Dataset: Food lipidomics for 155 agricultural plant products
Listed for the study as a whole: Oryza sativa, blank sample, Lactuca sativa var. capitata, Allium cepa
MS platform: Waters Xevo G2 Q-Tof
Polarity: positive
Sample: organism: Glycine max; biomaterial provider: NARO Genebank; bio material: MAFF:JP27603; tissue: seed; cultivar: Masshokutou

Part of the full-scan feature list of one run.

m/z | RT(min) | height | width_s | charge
293.171 | 12.52 | 6.1e2 | 2 | -
420.320 | 12.52 | 1.6e3 | 18 | -
449.337 | 12.52 | 9.5e2 | 7 | -
875.789 | 12.52 | 7.5e2 | 3 | -
190.960 | 12.53 | 1.2e3 | 2 | -
207.163 | 12.53 | 9.4e2 | 2 | -
1019.991 | 12.53 | 8.0e2 | 2 | -
166.958 | 12.53 | 7.4e2 | 2 | -
227.199 | 12.53 | 6.1e2 | 4 | -
251.185 | 12.54 | 2.2e3 | 5 | -
427.385 | 12.54 | 1.4e3 | 3 | -
163.135 | 12.54 | 7.6e2 | 1 | -
901.818 | 12.54 | 6.8e2 | 4 | -
714.503 | 12.54 | 7.7e2 | 4 | -
171.136 | 12.54 | 7.7e2 | 2 | -
371.308 | 12.54 | 7.4e2 | 2 | -
211.135 | 12.54 | 7.3e2 | 5 | -
279.158 | 12.55 | 2.0e3 | 2 | -
901.799 | 12.55 | 9.2e2 | 2 | -
399.351 | 12.55 | 7.4e2 | 2 | 1
123.936 | 12.56 | 5.9e2 | 2 | -
157.086 | 12.56 | 5.8e2 | 4 | -
193.142 | 12.56 | 1.1e3 | 6 | -
399.343 | 12.56 | 1.0e3 | 6 | -
229.142 | 12.56 | 7.6e2 | 5 | -
183.105 | 12.56 | 6.3e2 | 4 | -
895.738 | 12.56 | 5.9e2 | 3 | -
207.156 | 12.56 | 5.7e2 | 4 | -
444.407 | 12.56 | 8.7e2 | 4 | -
898.780 | 12.57 | 2.3e3 | 12 | -
900.796 | 12.57 | 2.2e3 | 2 | -
902.815 | 12.57 | 1.5e3 | 7 | -
874.783 | 12.57 | 1.2e3 | 4 | -
413.270 | 12.57 | 1.1e3 | 2 | -
876.794 | 12.57 | 1.0e3 | 2 | -
102.092 | 12.58 | 6.1e2 | 1 | -
392.297 | 12.58 | 1.4e3 | 2 | -
205.086 | 12.58 | 9.4e2 | 2 | -
901.787 | 12.58 | 7.4e2 | 2 | -
227.123 | 12.59 | 1.4e3 | 2 | -
485.422 | 12.59 | 5.9e2 | 4 | -
894.740 | 12.59 | 1.1e3 | 2 | -
444.396 | 12.59 | 9.8e2 | 2 | -
903.802 | 12.59 | 6.0e2 | 2 | 1
371.311 | 12.60 | 1.1e3 | 1 | -
255.160 | 12.60 | 7.1e2 | 9 | -
899.808 | 12.61 | 8.6e2 | 3 | -
227.130 | 12.61 | 8.1e2 | 3 | -
444.404 | 12.61 | 7.8e2 | 4 | -
229.195 | 12.61 | 6.1e2 | 2 | -
237.167 | 12.62 | 8.5e2 | 5 | -
449.336 | 12.62 | 6.8e2 | 2 | -
384.346 | 12.63 | 6.9e2 | 2 | -
309.221 | 12.63 | 6.3e2 | 1 | -
413.267 | 12.64 | 8.3e2 | 4 | -
714.511 | 12.64 | 7.0e2 | 3 | -
441.294 | 12.64 | 6.6e2 | 2 | -
239.127 | 12.64 | 6.4e2 | 3 | -
227.126 | 12.65 | 9.6e2 | 4 | -
441.302 | 12.65 | 5.6e2 | 3 | -
185.118 | 12.65 | 7.0e2 | 5 | -
279.156 | 12.66 | 1.9e3 | 3 | -
229.104 | 12.66 | 8.2e2 | 2 | -
157.089 | 12.66 | 6.7e2 | 2 | -
114.088 | 12.66 | 6.1e2 | 2 | -
251.188 | 12.67 | 1.3e3 | 2 | -
237.167 | 12.67 | 7.6e2 | 2 | -
130.159 | 12.67 | 6.8e2 | 4 | -
225.114 | 12.67 | 6.5e2 | 2 | -
251.184 | 12.68 | 2.0e3 | 8 | -
433.339 | 12.68 | 5.7e2 | 3 | -
169.087 | 12.68 | 1.0e3 | 9 | -
899.800 | 12.68 | 9.3e2 | 3 | -
897.784 | 12.68 | 8.1e2 | 2 | -
371.311 | 12.68 | 7.8e2 | 4 | -
420.321 | 12.68 | 1.1e3 | 3 | -
413.272 | 12.68 | 1.0e3 | 2 | -
213.151 | 12.68 | 6.7e2 | 3 | -
193.147 | 12.69 | 6.7e2 | 5 | -
228.197 | 12.69 | 1.9e3 | 2 | -
714.505 | 12.69 | 6.9e2 | 3 | -
190.957 | 12.70 | 1.4e3 | 21 | -
897.766 | 12.70 | 7.0e2 | 3 | -
139.073 | 12.70 | 6.5e2 | 1 | -
905.749 | 12.70 | 7.5e2 | 1 | -
900.796 | 12.71 | 2.2e3 | 1 | -
898.786 | 12.71 | 2.1e3 | 2 | -
195.135 | 12.71 | 1.2e3 | 2 | -
876.788 | 12.71 | 8.2e2 | 1 | -
183.102 | 12.71 | 1.4e3 | 11 | -
873.785 | 12.71 | 9.2e2 | 2 | -
872.771 | 12.71 | 9.1e2 | 2 | -
309.219 | 12.71 | 7.6e2 | 2 | -
901.813 | 12.71 | 7.4e2 | 2 | -
171.153 | 12.71 | 7.2e2 | 2 | -
293.196 | 12.71 | 6.4e2 | 5 | -
157.085 | 12.71 | 6.2e2 | 2 | -
420.324 | 12.71 | 1.1e3 | 2 | -
874.771 | 12.71 | 7.5e2 | 4 | -
171.102 | 12.71 | 6.4e2 | 6 | -
279.158 | 12.73 | 1.7e3 | 7 | -
141.087 | 12.73 | 8.6e2 | 2 | -
116.105 | 12.73 | 5.7e2 | 2 | -
169.085 | 12.74 | 1.4e3 | 4 | -
155.105 | 12.74 | 8.6e2 | 4 | -
273.169 | 12.74 | 5.8e2 | 3 | -
279.160 | 12.74 | 1.8e3 | 5 | -
420.315 | 12.74 | 9.9e2 | 3 | -
211.097 | 12.74 | 8.8e2 | 2 | -
902.803 | 12.74 | 8.1e2 | 2 | -
894.770 | 12.74 | 7.2e2 | 1 | -
427.374 | 12.75 | 1.0e3 | 5 | -
195.100 | 12.75 | 9.2e2 | 2 | -
130.159 | 12.75 | 6.7e2 | 3 | -
902.823 | 12.75 | 5.7e2 | 2 | -
392.289 | 12.76 | 1.8e3 | 4 | -
195.139 | 12.76 | 8.8e2 | 2 | -
225.146 | 12.76 | 7.3e2 | 4 | -
201.108 | 12.76 | 9.4e2 | 2 | -
129.094 | 12.76 | 5.8e2 | 2 | -
228.196 | 12.77 | 2.1e3 | 8 | -
896.794 | 12.77 | 5.8e2 | 4 | 1
155.106 | 12.77 | 5.8e2 | 3 | -
209.122 | 12.77 | 5.7e2 | 2 | -
190.959 | 12.78 | 1.1e3 | 3 | -
872.766 | 12.78 | 1.0e3 | 2 | -
427.380 | 12.78 | 8.1e2 | 3 | -
201.113 | 12.78 | 5.8e2 | 2 | -
288.182 | 12.78 | 6.5e2 | 1 | -
205.085 | 12.78 | 6.2e2 | 3 | -
225.111 | 12.79 | 6.0e2 | 2 | -
129.100 | 12.79 | 9.4e2 | 3 | -
253.145 | 12.79 | 6.0e2 | 3 | -
255.160 | 12.80 | 1.0e3 | 4 | -
896.769 | 12.80 | 7.5e2 | 2 | -
413.261 | 12.80 | 6.6e2 | 3 | -
123.934 | 12.80 | 5.7e2 | 2 | -
899.781 | 12.80 | 1.5e3 | 2 | -
874.784 | 12.80 | 9.1e2 | 3 | -
269.137 | 12.80 | 6.8e2 | 5 | -
239.126 | 12.81 | 8.5e2 | 3 | -
157.082 | 12.81 | 7.2e2 | 4 | -
114.089 | 12.82 | 6.7e2 | 1 | -
188.958 | 12.82 | 1.6e3 | 39 | -
139.042 | 12.82 | 7.0e2 | 3 | -
182.187 | 12.82 | 1.1e3 | 3 | -
193.146 | 12.82 | 7.3e2 | 2 | -
209.117 | 12.82 | 6.9e2 | 2 | -
195.120 | 12.83 | 8.9e2 | 3 | -
260.149 | 12.83 | 8.1e2 | 5 | -
239.130 | 12.83 | 6.2e2 | 4 | -
875.787 | 12.83 | 5.7e2 | 2 | -
279.163 | 12.83 | 1.5e3 | 2 | -
895.745 | 12.83 | 1.0e3 | 1 | -
173.078 | 12.83 | 7.9e2 | 2 | -
253.143 | 12.83 | 6.9e2 | 2 | -
253.183 | 12.83 | 5.8e2 | 4 | -
251.187 | 12.84 | 1.4e3 | 4 | -
255.158 | 12.84 | 7.5e2 | 2 | -
251.184 | 12.84 | 1.5e3 | 4 | -
157.085 | 12.84 | 9.1e2 | 11 | -
185.116 | 12.84 | 8.3e2 | 6 | -
183.135 | 12.84 | 6.8e2 | 2 | -
898.783 | 12.85 | 2.1e3 | 3 | -
183.101 | 12.85 | 1.2e3 | 5 | -
894.757 | 12.85 | 9.4e2 | 2 | -
185.080 | 12.85 | 6.8e2 | 9 | -
870.767 | 12.85 | 5.8e2 | 1 | -
874.779 | 12.85 | 1.5e3 | 1 | -
901.807 | 12.85 | 1.2e3 | 2 | 1
246.170 | 12.85 | 7.2e2 | 4 | -
114.091 | 12.85 | 5.7e2 | 4 | -
211.096 | 12.86 | 7.0e2 | 3 | -
179.105 | 12.86 | 6.0e2 | 8 | -
195.125 | 12.86 | 9.2e2 | 6 | -
900.805 | 12.86 | 7.9e2 | 3 | -
244.153 | 12.86 | 7.3e2 | 4 | -
102.092 | 12.86 | 7.1e2 | 1 | -
205.085 | 12.87 | 8.1e2 | 5 | -
207.157 | 12.87 | 6.6e2 | 2 | -
129.106 | 12.87 | 9.9e2 | 3 | -
171.104 | 12.87 | 8.3e2 | 6 | -
173.082 | 12.87 | 7.5e2 | 2 | -
228.188 | 12.87 | 7.4e2 | 2 | -
193.143 | 12.88 | 6.2e2 | 2 | -
190.957 | 12.88 | 2.0e3 | 7 | -
225.112 | 12.88 | 7.9e2 | 4 | -
874.791 | 12.88 | 6.1e2 | 2 | -
716.525 | 12.89 | 6.7e2 | 1 | -
197.116 | 12.89 | 6.6e2 | 4 | -
139.073 | 12.89 | 6.5e2 | 2 | -
690.506 | 12.89 | 6.0e2 | 1 | -
267.118 | 12.89 | 6.0e2 | 4 | -
782.571 | 12.89 | 1.1e3 | 2 | -
213.111 | 12.89 | 8.8e2 | 7 | -
156.075 | 12.89 | 7.4e2 | 2 | -
193.123 | 12.89 | 5.7e2 | 2 | -
714.494 | 12.89 | 8.4e2 | 3 | -
171.102 | 12.90 | 8.8e2 | 3 | -
155.108 | 12.90 | 8.8e2 | 3 | -
149.028 | 12.90 | 8.3e2 | 2 | -
274.159 | 12.90 | 9.2e2 | 2 | -
182.190 | 12.90 | 8.3e2 | 2 | -
279.159 | 12.91 | 1.2e3 | 6 | -
201.112 | 12.91 | 1.2e3 | 5 | -
111.081 | 12.91 | 5.8e2 | 2 | -
227.128 | 12.91 | 2.0e3 | 11 | -
392.299 | 12.91 | 7.3e2 | 2 | -
153.091 | 12.92 | 7.2e2 | 4 | -
169.085 | 12.92 | 1.7e3 | 12 | -
223.131 | 12.92 | 6.0e2 | 3 | -
193.124 | 12.92 | 8.4e2 | 2 | -
181.085 | 12.92 | 7.8e2 | 2 | -
304.175 | 12.92 | 7.6e2 | 2 | -
253.141 | 12.92 | 5.9e2 | 5 | -
195.139 | 12.92 | 5.7e2 | 6 | -
391.283 | 12.93 | 1.2e3 | 3 | -
251.186 | 12.93 | 9.0e2 | 9 | -
185.121 | 12.93 | 5.8e2 | 3 | -
151.101 | 12.93 | 7.3e2 | 1 | -
269.135 | 12.93 | 6.6e2 | 2 | -
179.105 | 12.94 | 7.7e2 | 2 | -
188.954 | 12.94 | 1.2e3 | 2 | -
119.091 | 12.94 | 7.5e2 | 6 | -
274.164 | 12.94 | 6.9e2 | 4 | -
215.122 | 12.95 | 9.3e2 | 2 | -
309.214 | 12.95 | 7.1e2 | 2 | -
171.105 | 12.95 | 6.5e2 | 2 | -
129.095 | 12.95 | 6.0e2 | 2 | -
185.114 | 12.95 | 9.5e2 | 1 | -
255.160 | 12.95 | 7.2e2 | 3 | -
127.075 | 12.95 | 5.7e2 | 2 | -
267.121 | 12.96 | 7.7e2 | 1 | -
171.145 | 12.96 | 6.9e2 | 2 | -
213.149 | 12.96 | 6.5e2 | 2 | -
114.090 | 12.96 | 5.7e2 | 1 | -
156.078 | 12.96 | 9.1e2 | 1 | -
167.105 | 12.96 | 7.2e2 | 6 | -
185.077 | 12.96 | 6.8e2 | 2 | -
241.104 | 12.96 | 6.5e2 | 2 | -
225.109 | 12.97 | 1.3e3 | 2 | -
121.125 | 12.97 | 1.3e3 | 3 | -
193.121 | 12.97 | 7.5e2 | 3 | -
288.175 | 12.97 | 6.6e2 | 2 | -
269.174 | 12.97 | 6.0e2 | 3 | -
201.115 | 12.97 | 9.2e2 | 3 | -
171.102 | 12.97 | 6.1e2 | 3 | -
157.085 | 12.98 | 9.6e2 | 5 | -
129.100 | 12.98 | 8.0e2 | 4 | -
391.283 | 12.98 | 1.1e3 | 5 | 1
167.107 | 12.98 | 8.7e2 | 2 | -
288.188 | 12.98 | 8.2e2 | 2 | -
269.138 | 12.98 | 6.5e2 | 2 | -
155.105 | 12.99 | 8.8e2 | 7 | -
173.113 | 12.99 | 6.4e2 | 1 | -
262.160 | 12.99 | 5.8e2 | 2 | -
229.142 | 12.99 | 1.2e3 | 6 | -
169.080 | 12.99 | 1.2e3 | 2 | -
139.040 | 12.99 | 7.5e2 | 1 | -
225.151 | 12.99 | 7.3e2 | 2 | -
195.134 | 13.00 | 9.1e2 | 4 | -
239.132 | 13.00 | 8.3e2 | 1 | -
211.093 | 13.00 | 7.9e2 | 4 | -
241.140 | 13.00 | 7.6e2 | 5 | -
288.181 | 13.00 | 6.8e2 | 6 | -
267.120 | 13.00 | 7.2e2 | 5 | -
255.158 | 13.01 | 1.2e3 | 3 | -
241.145 | 13.01 | 6.2e2 | 7 | -
274.167 | 13.01 | 6.1e2 | 4 | -
209.115 | 13.01 | 8.1e2 | 6 | -
197.121 | 13.02 | 7.2e2 | 4 | -
311.134 | 13.02 | 6.7e2 | 2 | -
262.165 | 13.02 | 6.2e2 | 2 | -
199.096 | 13.02 | 5.9e2 | 5 | -
251.181 | 13.03 | 1.1e3 | 4 | -
228.199 | 13.03 | 1.0e3 | 4 | -
279.160 | 13.03 | 9.2e2 | 3 | 1
213.150 | 13.03 | 7.1e2 | 5 | -
157.086 | 13.04 | 7.9e2 | 3 | -
187.097 | 13.04 | 7.5e2 | 2 | -
229.146 | 13.04 | 9.4e2 | 4 | -
186.043 | 13.04 | 7.8e2 | 7 | -
171.106 | 13.04 | 6.8e2 | 6 | -
117.090 | 13.04 | 6.7e2 | 1 | -
260.145 | 13.05 | 9.5e2 | 3 | -
290.151 | 13.05 | 8.1e2 | 2 | -
111.081 | 13.05 | 7.8e2 | 2 | -
137.096 | 13.05 | 6.4e2 | 9 | -
155.108 | 13.05 | 1.2e3 | 5 | -
271.160 | 13.05 | 6.9e2 | 2 | -
211.098 | 13.06 | 9.8e2 | 2 | -
229.111 | 13.06 | 7.0e2 | 1 | -
195.101 | 13.06 | 5.8e2 | 6 | -
151.098 | 13.06 | 5.7e2 | 6 | -
139.051 | 13.06 | 9.6e2 | 17 | -
391.289 | 13.06 | 6.9e2 | 4 | -
228.131 | 13.07 | 5.8e2 | 4 | -
246.170 | 13.07 | 1.1e3 | 7 | -
197.156 | 13.07 | 6.8e2 | 1 | -
244.157 | 13.07 | 6.7e2 | 2 | -
173.082 | 13.08 | 8.1e2 | 2 | -
243.124 | 13.08 | 5.7e2 | 3 | -
129.103 | 13.08 | 6.7e2 | 6 | -
269.136 | 13.08 | 7.8e2 | 4 | -
267.165 | 13.09 | 5.7e2 | 2 | -
201.115 | 13.09 | 8.4e2 | 13 | -
225.116 | 13.10 | 7.6e2 | 3 | -
237.150 | 13.10 | 7.5e2 | 4 | -
185.117 | 13.10 | 6.0e2 | 3 | -
185.082 | 13.10 | 6.9e2 | 3 | -
149.020 | 13.10 | 6.4e2 | 3 | -
193.122 | 13.11 | 5.9e2 | 3 | -
156.078 | 13.11 | 5.6e2 | 2 | -
239.126 | 13.11 | 8.5e2 | 1 | -
119.093 | 13.11 | 7.0e2 | 4 | -
211.099 | 13.12 | 9.4e2 | 3 | -
253.144 | 13.12 | 7.4e2 | 3 | -
255.126 | 13.13 | 7.0e2 | 4 | -
213.148 | 13.13 | 6.9e2 | 2 | -
167.102 | 13.13 | 6.8e2 | 3 | -
228.198 | 13.13 | 9.0e2 | 19 | -
243.122 | 13.13 | 6.2e2 | 2 | -
229.144 | 13.14 | 1.0e3 | 3 | -
179.108 | 13.14 | 8.8e2 | 3 | -
187.096 | 13.14 | 7.1e2 | 7 | -
153.094 | 13.14 | 7.5e2 | 5 | -
272.152 | 13.14 | 6.6e2 | 3 | -
237.110 | 13.14 | 5.7e2 | 3 | -
316.174 | 13.15 | 6.4e2 | 3 | -
269.175 | 13.15 | 6.3e2 | 5 | -
267.112 | 13.15 | 5.9e2 | 6 | -
151.098 | 13.15 | 5.9e2 | 4 | -
267.153 | 13.17 | 6.3e2 | 3 | -
227.129 | 13.17 | 2.3e3 | 16 | -
139.077 | 13.17 | 9.0e2 | 5 | -
141.092 | 13.17 | 8.6e2 | 7 | -
274.164 | 13.17 | 7.8e2 | 5 | -
195.124 | 13.18 | 1.0e3 | 7 | -
255.158 | 13.18 | 1.0e3 | 4 | -
139.047 | 13.18 | 9.3e2 | 4 | -
262.164 | 13.18 | 6.3e2 | 8 | -
209.120 | 13.19 | 1.2e3 | 5 | -
225.111 | 13.19 | 9.9e2 | 3 | -
145.986 | 13.19 | 8.0e2 | 6 | -
195.141 | 13.19 | 7.8e2 | 3 | -
171.099 | 13.20 | 8.0e2 | 2 | -
269.143 | 13.20 | 7.9e2 | 5 | -
190.963 | 13.20 | 6.1e2 | 5 | -
253.140 | 13.20 | 9.6e2 | 4 | -
185.079 | 13.20 | 6.6e2 | 3 | -
391.280 | 13.20 | 6.2e2 | 5 | -
241.143 | 13.21 | 7.9e2 | 7 | -
129.102 | 13.21 | 7.2e2 | 2 | -
211.097 | 13.22 | 9.5e2 | 10 | -
187.099 | 13.22 | 6.2e2 | 3 | -
127.075 | 13.22 | 5.8e2 | 2 | -
213.147 | 13.23 | 1.2e3 | 3 | 1
251.180 | 13.24 | 1.1e3 | 1 | -
253.146 | 13.24 | 9.5e2 | 7 | -
245.134 | 13.24 | 7.4e2 | 2 | -
281.141 | 13.24 | 7.0e2 | 9 | -
267.121 | 13.24 | 1.1e3 | 1 | -
185.123 | 13.24 | 6.8e2 | 3 | -
215.132 | 13.24 | 5.9e2 | 3 | -
229.145 | 13.25 | 1.1e3 | 4 | -
163.134 | 13.25 | 6.5e2 | 2 | -
167.104 | 13.26 | 1.2e3 | 3 | -
213.111 | 13.26 | 1.0e3 | 8 | -
274.162 | 13.27 | 7.4e2 | 3 | -
237.150 | 13.27 | 6.5e2 | 5 | -
139.110 | 13.27 | 5.7e2 | 4 | -
255.124 | 13.27 | 5.7e2 | 4 | -
279.155 | 13.27 | 6.5e2 | 6 | -
213.114 | 13.28 | 1.1e3 | 18 | -
244.157 | 13.28 | 1.1e3 | 8 | -
209.116 | 13.28 | 9.8e2 | 9 | -
185.081 | 13.28 | 6.0e2 | 7 | -
103.957 | 13.28 | 1.8e3 | 21 | -
195.125 | 13.28 | 9.3e2 | 2 | -
229.144 | 13.29 | 1.4e3 | 8 | -
167.108 | 13.29 | 1.3e3 | 11 | -
288.176 | 13.30 | 7.3e2 | 6 | -
169.124 | 13.30 | 6.5e2 | 7 | -
102.093 | 13.30 | 6.2e2 | 2 | -
272.151 | 13.31 | 8.0e2 | 7 | -
139.075 | 13.31 | 7.7e2 | 10 | -
165.091 | 13.31 | 8.1e2 | 3 | -
199.138 | 13.31 | 7.9e2 | 4 | -
223.099 | 13.31 | 5.9e2 | 3 | -
285.175 | 13.32 | 7.3e2 | 2 | -
209.119 | 13.33 | 1.1e3 | 6 | -
274.167 | 13.33 | 9.2e2 | 4 | -
225.111 | 13.33 | 9.0e2 | 5 | -
105.955 | 13.35 | 1.0e3 | 17 | -
101.060 | 13.35 | 6.6e2 | 4 | -
218.143 | 13.35 | 6.0e2 | 6 | -
255.162 | 13.36 | 1.2e3 | 5 | -
269.140 | 13.36 | 1.0e3 | 4 | -
155.108 | 13.37 | 1.1e3 | 26 | -
123.082 | 13.37 | 9.1e2 | 25 | -
